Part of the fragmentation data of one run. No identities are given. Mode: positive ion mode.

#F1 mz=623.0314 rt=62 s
strong (>30%): 540.0057 623.0324 477.9892 558.0159
medium (5-30%): 475.9925 393.9695 455.9864 413.9741 415.9710 331.9518 541.0085 351.9600 457.9806 353.9558 395.9645 373.9629 289.9403
weak (<5%): 291.9382 290.9256 416.9589 478.9855 311.9457 559.0193 352.9421

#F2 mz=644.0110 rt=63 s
strong (>30%): 644.0090
medium (5-30%): 602.0237 542.0058 603.0261 513.9439 540.0280 604.0230 619.9519 498.1444 209.0350 604.0629
weak (<5%): 369.0636 339.1105 529.7573 110.0222 393.9709 407.1224 371.9717 314.9420 328.9923 582.0308 621.9908 228.9667 316.9156 600.9802 264.0864 323.0424 380.0152

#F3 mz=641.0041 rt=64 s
strong (>30%): 602.0229
medium (5-30%): 641.0006 603.0260 394.9592 540.0197 508.7171 582.0341 604.0152 173.1444
weak (<5%): 136.9823 417.1211

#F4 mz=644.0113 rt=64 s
strong (>30%): 602.0237 644.0104
medium (5-30%): 582.0190 617.9800 603.0220 246.9220 288.9359 562.0162 339.9801 637.9771 269.9738 247.9388 188.0122 420.0891 478.9853 355.1328 393.9750 617.8917 230.9256 635.8351 640.0023 455.9800 638.9844 604.0078
weak (<5%): 338.9901 399.0368 599.9973 331.0007 399.2078

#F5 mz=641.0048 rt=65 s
strong (>30%): 602.0222
medium (5-30%): 603.0231 640.9955 540.0042 518.0054 477.9815 425.0557 339.1826 582.0191 260.8991 393.1026
weak (<5%): 355.0662 476.0056 331.1043 332.9023 454.2032 303.0950

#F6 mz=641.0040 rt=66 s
strong (>30%): 602.0248
medium (5-30%): 603.0179 641.0040 622.0247 582.0325 518.0107 540.0029 583.0134 562.0271 637.9681 232.9853 238.7832
weak (<5%): 279.0729 394.9419 273.9785 371.9700 299.0744 221.0756 465.0448 639.0123 477.9980 455.9883 605.0342

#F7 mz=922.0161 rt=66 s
strong (>30%): 922.0099
medium (5-30%): 305.1317 237.0174 625.2126 333.1108 623.0361 501.8606 453.7908 622.0124 682.7744
weak (<5%): 278.0718 878.1227 564.2288

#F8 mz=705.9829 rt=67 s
strong (>30%): 644.0148 705.9842 602.0264
medium (5-30%): 645.0096 685.9927 582.0172 603.0380 685.9511 622.0080 277.0782 361.9637 679.9738 555.9392
weak (<5%): 518.0014 622.0501 643.9493 398.9670 264.9761 184.0106 573.9707 657.9666 506.0897

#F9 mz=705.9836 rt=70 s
strong (>30%): 644.0140 602.0201 705.9827
medium (5-30%): 645.0319 685.9689 603.0371 455.9804 582.0248 562.0057 408.8693 538.9789 138.9990 659.9797 540.0012 518.0137 619.9743
weak (<5%): 571.9407 693.9556 251.0108 456.9816 622.0301 505.1856

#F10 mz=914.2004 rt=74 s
strong (>30%): 293.1714
medium (5-30%): 644.0123 294.1779 291.1557 295.1847 295.1473 622.0356 311.1940 712.9072 395.1185
weak (<5%): 647.6302 661.5246 729.9424 539.6854 168.0458 383.0774 174.0199 290.1794

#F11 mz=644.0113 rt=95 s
strong (>30%): 602.0255 644.0134 582.0131
medium (5-30%): 603.0205 455.9906 637.9681 542.0087 501.9957 393.9692 520.0025 518.0172 640.9536 458.0006 436.9881 391.9484 475.9945 456.9874 538.0168 540.0016 562.0171 186.9629 280.9350 291.9469 219.0596 454.0117 617.9608 615.9647 395.9584 227.9861 599.9724 292.9077 296.8740 307.9543 341.1083 361.1074 393.9207

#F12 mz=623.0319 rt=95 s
strong (>30%): 623.0319 540.0063 477.9890 558.0172
medium (5-30%): 475.9941 393.9693 455.9865 413.9755 415.9716 541.0095 331.9529 351.9607 457.9833 289.9424
weak (<5%): 478.9854 290.9287 353.9535 291.9380 269.9385 287.9484 395.9702

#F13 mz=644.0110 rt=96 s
strong (>30%): 644.0132 602.0284
medium (5-30%): 582.0258 603.0319 518.0149 562.0023 542.0019 359.1031 363.1681 158.9679 543.0029 538.0030 637.9786
weak (<5%): 269.1072 540.0010 289.0600 622.0150 455.9794 138.9878 601.8527 186.9609 301.1325 619.9610 352.9018 234.9370 548.2460 319.1056 620.9608

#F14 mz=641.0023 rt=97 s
strong (>30%): 602.0186
medium (5-30%): 603.0283 640.9979 477.9912
weak (<5%): 475.9844 215.1326 582.0072 517.9944 604.0206 540.0194 164.9296 521.9978 252.0571 542.0234 125.9945

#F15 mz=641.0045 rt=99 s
strong (>30%): 602.0208
medium (5-30%): 640.9993 603.0211 562.0094 582.0118 601.9439 622.0286
weak (<5%): 191.0143 305.2522 619.9688 583.0197 637.9971 540.0070 507.9636 353.9887 491.0558 357.2303 332.0074

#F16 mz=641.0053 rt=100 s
strong (>30%): 602.0193
medium (5-30%): 641.0139 582.0248 603.0284 540.0043
weak (<5%): 637.9701 234.0699 231.0023 362.2316 520.0300 562.0135 311.8961

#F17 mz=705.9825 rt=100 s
strong (>30%): 644.0074 705.9831 602.0226
medium (5-30%): 582.0180 645.0288 685.9669 442.0133 538.0070 120.9812 331.2259 469.2161 222.0444 287.0876 643.9220 458.1100 563.4678

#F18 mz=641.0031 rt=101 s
strong (>30%): 602.0236
medium (5-30%): 603.0350 641.0062 518.0057 582.0219
weak (<5%): 637.9756 582.0548 311.9633 236.1270 428.0954 434.9740 539.9911 537.0084 541.9922 618.9796 519.9858 175.1129 188.9970 564.0152

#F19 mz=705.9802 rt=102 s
strong (>30%): 644.0123 602.0301 705.9855
medium (5-30%): 645.0163 685.9619 639.9799 582.0113 270.0191 637.9810 267.1235 643.8701 265.0600 370.0150 622.0338 335.1914 455.9779 665.9952
weak (<5%): 518.0185 550.9891 566.9355 573.2093 204.0158 603.0384 425.2204 359.1436 467.1755 584.0120

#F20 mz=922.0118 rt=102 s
strong (>30%): 922.0122
medium (5-30%): 622.0378 644.0006 300.9295 319.0746 621.9971 677.9802
weak (<5%): 422.0910 226.0835 488.0015 305.2449 273.0986 608.1145 617.0231

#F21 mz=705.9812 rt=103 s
strong (>30%): 644.0149 705.9845 602.0266
medium (5-30%): 645.0234 582.0155 622.0340 685.9642 603.0037 455.9844 245.9425 507.0815 427.0211 519.9792 561.9858
weak (<5%): 355.9036 449.9156 472.0968 657.9742 421.9512 467.0896 557.3743 617.9586 686.9556 506.1433 395.0706 523.8404

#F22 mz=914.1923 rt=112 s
strong (>30%): 293.1718 293.1035
medium (5-30%): 644.0109 294.1770 291.1602 622.0368 294.1143 645.0288 289.1742 646.0114 498.0408 578.5365 286.0656 352.9688 456.9337 744.1841 255.0464 293.0279 529.0760 623.0359 297.1500
weak (<5%): 295.1908 872.5317 328.0458

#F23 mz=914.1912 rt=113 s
strong (>30%): 293.1696
medium (5-30%): 294.1776 293.1005 644.0127 622.0266 291.1572 393.1458 293.1277 743.7589 677.9940 233.1219 295.1892 295.0736 545.8870

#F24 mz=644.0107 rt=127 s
strong (>30%): 602.0230 644.0120
medium (5-30%): 562.0088 603.0305 582.0188 539.9996 518.0093 639.9601 538.0070 622.0172 319.9964 640.9861 604.0275 455.9816 184.9650 499.9882 617.9868 311.9998 640.9514 583.0161 374.9388 453.9878 315.1038 366.0185 413.9686 473.1165 368.9663 479.0602 500.1364 541.9999 562.0507 381.0321 551.8021 638.0110
weak (<5%): 337.2013

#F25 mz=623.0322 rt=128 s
strong (>30%): 623.0316 540.0057 477.9889 558.0168
medium (5-30%): 475.9928 455.9857 393.9694 413.9752 415.9729 541.0076 331.9544 351.9610 289.9424 457.9817 478.9918
weak (<5%): 353.9562 559.0204 125.9927 329.9588 373.9631

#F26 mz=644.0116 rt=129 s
strong (>30%): 644.0116 602.0256
medium (5-30%): 582.0104 540.0066 603.0226 455.9884 518.0043 562.0041 604.0258 393.9651 537.9930 293.1687 294.9353 639.9634 542.0029 435.9826 307.1109 269.9136 637.9954 640.9640 156.9937 184.9738 166.0072 641.5128 569.2180
weak (<5%): 371.1442 413.1053 618.9808 355.0781 323.0816 409.0976 266.1217 471.0997 598.2238

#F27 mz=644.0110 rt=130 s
strong (>30%): 602.0234 644.0081
medium (5-30%): 541.9926 603.0264 582.0198 540.0139 581.9059 354.9370 247.9289 473.1074 316.9379 435.9893 130.0224 163.0575 417.9645 640.0009 601.8502 280.2015 394.1542 601.9274 641.4661
weak (<5%): 620.9598 639.9540 527.1436 581.9409 102.9791 235.0753 319.1129 459.3297 623.0369 333.9539

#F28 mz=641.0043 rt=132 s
strong (>30%): 602.0240
medium (5-30%): 603.0177 562.0082 540.0057 582.0232 601.9657 541.0043 631.4871
weak (<5%): 604.0134 359.1486 518.0018 601.8320 413.9843 223.0875 428.8529 226.1230 619.9605 149.0987 393.9656 258.1007 447.2169 458.0096

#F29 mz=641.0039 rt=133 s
strong (>30%): 602.0215
medium (5-30%): 603.0244 582.0114 640.9968 518.0050
weak (<5%): 604.0374 455.9912 178.0472 393.9513 541.7694 637.9669 496.0099 538.0187 520.0085 622.0350 405.1810 309.9481

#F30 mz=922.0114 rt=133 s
strong (>30%): 922.0101
medium (5-30%): 301.0710 622.0303 305.1238 412.0536 302.0811
weak (<5%): 358.9724 256.8896 485.0652 306.0330 505.9228 624.5283 705.1443 623.0283 646.2388 234.8540 478.8957 673.2608

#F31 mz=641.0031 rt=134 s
strong (>30%): 602.0219
medium (5-30%): 603.0300 641.0020 540.0044 582.0129 604.0386 617.9677 524.0915
weak (<5%): 622.0300 401.1164 178.0347 101.0636 371.9695 517.9950 570.7350 127.0682 233.0028 538.0114 558.0098 271.0872 366.9928 453.9848 477.9901 366.2686 602.9554 405.0411 601.9644 270.1461

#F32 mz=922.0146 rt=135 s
strong (>30%): 922.0193
medium (5-30%): 301.0688 302.0780 303.0819 349.2039 284.1830 622.0446 738.0905 301.1767 361.1446 553.5516 789.9672 712.0008 643.1815
weak (<5%): 588.4860 644.0384

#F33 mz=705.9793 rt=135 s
strong (>30%): 644.0076 705.9802 602.0302
medium (5-30%): 645.0161 622.0331 637.9581 659.9834 686.1360 582.0201 685.9756 457.0123 298.9983 368.0729 554.0135 248.9875 389.0234 658.0193

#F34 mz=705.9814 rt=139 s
strong (>30%): 644.0104 602.0240 705.9879
medium (5-30%): 685.9853 582.0052 603.0192 464.0986 551.0616 561.9988 267.1103 431.0819 657.9717 645.0118 400.1131 394.1526 675.2186 204.0355 511.4886 613.9724 180.0638 660.9814 343.9884 390.1067 313.1027 369.0432 665.9756
weak (<5%): 369.1663 520.9371

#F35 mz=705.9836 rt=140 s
strong (>30%): 644.0099 602.0306
medium (5-30%): 705.9815 582.0295 685.9724 583.0178 645.0189 665.9720 433.4876 353.0966 337.2166 321.0504 158.9637 622.0044 622.0349 393.9621 538.0261 281.1278 277.0838 367.1181

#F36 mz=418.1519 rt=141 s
strong (>30%): 221.0814 203.0706 217.1216 245.1167
medium (5-30%): 199.1114 175.0754 159.0813 277.0898 235.0417 227.1053 201.1273 263.1298 131.0862 249.0942 171.1155 222.0846 189.1269 203.1033 313.1081 235.1348 147.0801 204.0738 157.1003 215.1050 129.0713 157.0661 201.0556 173.1309 228.1113 177.0909 219.1383 278.0884 231.0879 187.0749 149.0959
weak (<5%): 183.1171

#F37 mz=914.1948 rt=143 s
strong (>30%): 293.1722 291.1576 644.0036 293.1348
medium (5-30%): 295.1875 294.1703 295.1548 495.0401 296.1886 292.1618 301.0854 490.1469 558.1592 622.0326 289.2121 612.8800 274.1514 698.1216 264.9211 497.1633 226.8744 284.1574 479.0544 309.0182

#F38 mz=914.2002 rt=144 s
strong (>30%): 293.1707 291.1557 644.0107
medium (5-30%): 295.1880 294.1736 607.1718
weak (<5%): 584.0862 386.9632 301.0690 295.0793 276.1070 292.1746 293.0991 631.5322 232.9197 739.4073 377.8176 490.2448 798.2133

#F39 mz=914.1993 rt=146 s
strong (>30%): 293.1725
medium (5-30%): 291.1549 644.0036 294.1756 295.1864 291.1234
weak (<5%): 295.1471 292.1639 622.0302

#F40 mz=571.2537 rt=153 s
strong (>30%): 301.0726 293.1704
medium (5-30%): 302.0739 294.1789 226.0239 291.1557 303.0685
weak (<5%): 295.1794 295.0756 319.0866

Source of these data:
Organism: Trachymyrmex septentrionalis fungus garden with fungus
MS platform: maXis
Study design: Fungus gardens of the ant Trachymyrmex septentrionalis colonized with the fungal strain JKS1884 were deconstructed into many sub-samples and extracted for metabolomics. The design maps chemistry across fungus garden pieces, with ants, blanks and standards as controls.
Sample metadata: method: C18 reverse phase, ESI positive, maXis Q-TOF; extract: dichloromethane-methanol 2:1; material: fungus garden; strain: JKS1884
Project: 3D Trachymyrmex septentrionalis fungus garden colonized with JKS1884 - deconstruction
